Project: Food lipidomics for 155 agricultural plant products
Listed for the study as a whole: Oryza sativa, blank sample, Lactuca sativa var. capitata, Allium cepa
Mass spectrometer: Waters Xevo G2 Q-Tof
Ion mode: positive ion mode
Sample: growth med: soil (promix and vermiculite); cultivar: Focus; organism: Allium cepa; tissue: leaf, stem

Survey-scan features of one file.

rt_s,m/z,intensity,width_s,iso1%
497,693.7088,6.0e2,5,-
497,894.5465,4.8e2,9,-
497,975.8094,4.1e2,4,-
497,1029.8711,3.0e2,5,-
497,716.5135,2.7e2,4,-
498,922.7950,9.7e2,6,-
498,927.7956,7.4e2,6,-
498,875.7729,5.9e2,2,-
498,836.7566,5.6e2,6,63
498,694.7158,4.4e2,6,-
498,611.5635,4.2e2,5,-
498,955.7987,3.8e2,5,-
498,943.8575,3.8e2,7,-
498,737.7599,5.1e2,3,-
498,118.0874,3.7e2,5,-
498,575.4883,3.3e2,4,-
498,1033.8865,3.1e2,5,-
499,714.4751,8.4e2,5,-
499,861.7712,7.8e2,6,28
499,736.7474,5.7e2,7,-
499,681.7017,2.9e2,6,-
499,673.6429,2.6e2,4,-
500,663.6667,8.4e2,6,-
500,936.7812,7.6e2,2,-
500,965.8194,7.4e2,6,-
500,721.7240,3.6e2,5,-
500,930.7420,2.6e2,5,-
501,966.8282,1.5e3,6,-
501,893.5358,7.5e2,8,-
501,995.8481,7.0e2,3,-
501,167.0326,4.5e2,3,-
501,611.5504,3.5e2,4,-
501,1014.8328,3.5e2,3,-
501,872.7771,7.4e2,6,-
501,782.5753,7.0e2,5,-
502,938.8216,6.4e2,3,-
502,827.6977,5.4e2,6,-
502,810.7400,4.8e2,3,-
502,538.4428,4.5e2,7,-
502,680.6625,4.2e2,4,-
502,722.6859,3.7e2,2,-
502,750.7469,3.3e2,4,-
502,751.7296,3.1e2,2,-
503,967.8372,1.1e3,4,34
503,1204.3290,3.5e2,2,-
503,860.7705,1.3e3,9,-
503,147.9321,9.6e2,28,-
503,861.7859,7.0e2,2,-
503,762.7035,6.3e2,2,-
503,708.7178,5.6e2,2,-
503,996.8838,5.1e2,2,-
503,538.4584,3.1e2,4,-
503,942.8762,2.9e2,3,-
503,1035.8779,7.6e2,4,-
503,888.7916,6.8e2,4,-
503,893.5530,6.4e2,6,-
503,678.6673,5.5e2,3,-
503,1036.9020,4.3e2,2,-
503,927.8436,3.3e2,2,-
503,902.8300,3.3e2,3,-
503,894.5333,3.1e2,3,-
504,997.8626,5.1e2,4,-
504,1205.3273,4.8e2,3,-
504,873.5759,4.5e2,4,-
504,977.8146,3.3e2,3,-
504,873.7838,3.0e2,3,-
504,927.8095,6.8e2,2,-
504,1202.3346,6.1e2,4,-
504,749.7473,3.9e2,3,-
504,691.5143,3.2e2,6,-
504,937.7868,2.9e2,4,-
504,689.4882,2.6e2,2,-
504,863.7777,1.1e3,8,-
504,149.0240,1.0e3,4,-
504,851.7824,8.4e2,2,-
504,861.7718,8.0e2,3,-
504,893.5347,8.0e2,2,-
504,912.8083,4.6e2,3,-
504,338.3466,3.7e2,2,-
504,1193.0228,3.7e2,3,93
504,953.8158,3.4e2,2,-
504,111.0919,2.8e2,4,-
504,973.8641,2.8e2,4,-
504,1036.8686,4.5e2,6,-
504,852.7596,4.0e2,4,-
504,712.4811,3.8e2,2,-
504,782.5472,3.3e2,3,-
505,811.7562,1.2e3,3,-
505,678.6817,8.7e2,11,-
505,392.2818,6.6e2,3,-
505,691.6898,6.1e2,3,-
505,997.8307,5.1e2,4,-
505,966.8495,4.7e2,9,-
505,876.8125,4.6e2,3,-
505,783.5725,3.1e2,8,-
505,207.1632,2.8e2,2,-
506,996.8471,9.8e2,2,-
506,688.5026,5.0e2,5,-
506,708.7364,4.4e2,6,-
506,835.7551,4.4e2,3,-
506,169.1334,2.8e2,4,-
506,862.7840,7.0e2,3,-
506,392.2897,5.0e2,14,-
506,950.8208,3.9e2,6,-
506,1036.9022,3.2e2,5,-
506,171.1488,3.2e2,5,-
507,869.6986,1.2e3,5,-
507,965.8577,6.8e2,4,-
507,904.7943,6.5e2,3,-
507,913.7864,5.9e2,5,-
507,812.7488,3.5e2,8,-
507,709.7321,3.3e2,3,-
507,873.6237,2.7e2,8,-
507,948.7761,8.8e2,6,60
507,188.9577,8.7e2,8,-
507,964.8558,6.8e2,5,-
507,575.5065,4.2e2,7,-
507,852.8069,4.1e2,5,-
507,735.7274,3.6e2,6,-
507,760.5803,3.3e2,7,-
507,979.8670,3.1e2,5,-
507,873.7486,2.7e2,9,-
508,849.6496,5.8e2,5,-
508,695.7180,5.2e2,9,-
508,708.7067,4.8e2,5,-
508,979.8499,4.2e2,5,-
508,892.7997,4.0e2,4,-
509,918.8170,1.1e3,7,-
509,870.6821,8.4e2,5,-
509,762.7158,8.1e2,8,-
509,1143.3824,6.6e2,4,-
510,870.7121,5.9e2,8,-
510,784.5747,4.9e2,8,-
510,879.7389,1.2e3,7,-
510,895.7170,4.2e2,8,-
510,635.5773,3.4e2,6,-
510,803.7335,3.1e2,6,-
511,990.8740,5.7e2,6,46
511,878.8062,4.8e2,8,-
511,207.1567,3.0e2,9,-
511,1004.9005,3.0e2,7,-
512,767.6386,3.1e2,8,-
513,686.6477,7.2e2,7,-
513,927.8439,4.7e2,7,36
513,888.8179,3.9e2,11,-
513,967.8824,3.8e2,10,-
513,944.8250,3.4e2,7,-
513,895.5376,3.1e2,8,-
513,873.5897,2.6e2,6,-
514,880.7666,3.1e2,9,-
514,1051.9369,3.0e2,5,-
514,688.4900,4.0e2,9,-
514,1035.9173,3.8e2,6,-
514,907.7351,3.2e2,6,-
515,537.4352,8.8e2,7,27
515,959.8087,8.6e2,7,-
515,835.7155,7.4e2,6,-
515,118.0830,5.1e2,4,-
515,944.8003,3.7e2,6,-
516,1036.8888,1.0e3,4,27
516,664.6059,7.7e2,6,-
516,959.8218,4.9e2,7,-
516,850.8085,4.4e2,2,-
516,1017.8962,3.7e2,7,-
516,658.6506,7.6e2,5,-
516,691.6926,7.4e2,6,48
516,921.7272,5.4e2,8,-
516,879.8158,2.9e2,5,-
516,922.7466,2.8e2,8,-
517,996.8554,9.3e2,6,29
517,893.5457,8.9e2,3,-
517,149.0208,7.6e2,4,-
517,1035.8689,6.9e2,8,-
517,111.0896,4.4e2,14,-
517,1030.9187,4.0e2,6,-
517,766.6413,3.2e2,6,-
517,538.4329,2.8e2,5,-
518,905.7593,1.2e3,9,70
518,708.7203,9.0e2,3,-
518,1016.8699,5.4e2,7,-
518,369.3529,2.6e2,6,-
518,956.8400,2.6e2,5,-
518,709.7229,6.9e2,4,-
518,914.8065,4.1e2,3,-
518,279.1662,3.1e2,7,-
519,871.5609,1.2e3,4,-
519,241.1989,4.2e2,7,-
519,904.8005,3.3e2,4,-
519,873.5620,3.0e2,6,-
519,872.5774,1.2e3,16,-
519,967.8259,1.0e3,2,25
519,975.8457,3.0e2,3,-
520,929.8170,5.5e2,5,-
520,396.3733,4.9e2,8,-
520,968.8726,4.9e2,6,-
520,893.5097,3.8e2,4,-
520,171.1492,3.4e2,6,-
520,872.6549,2.8e2,9,-
520,904.8214,4.1e2,8,-
520,1222.0390,3.0e2,10,-
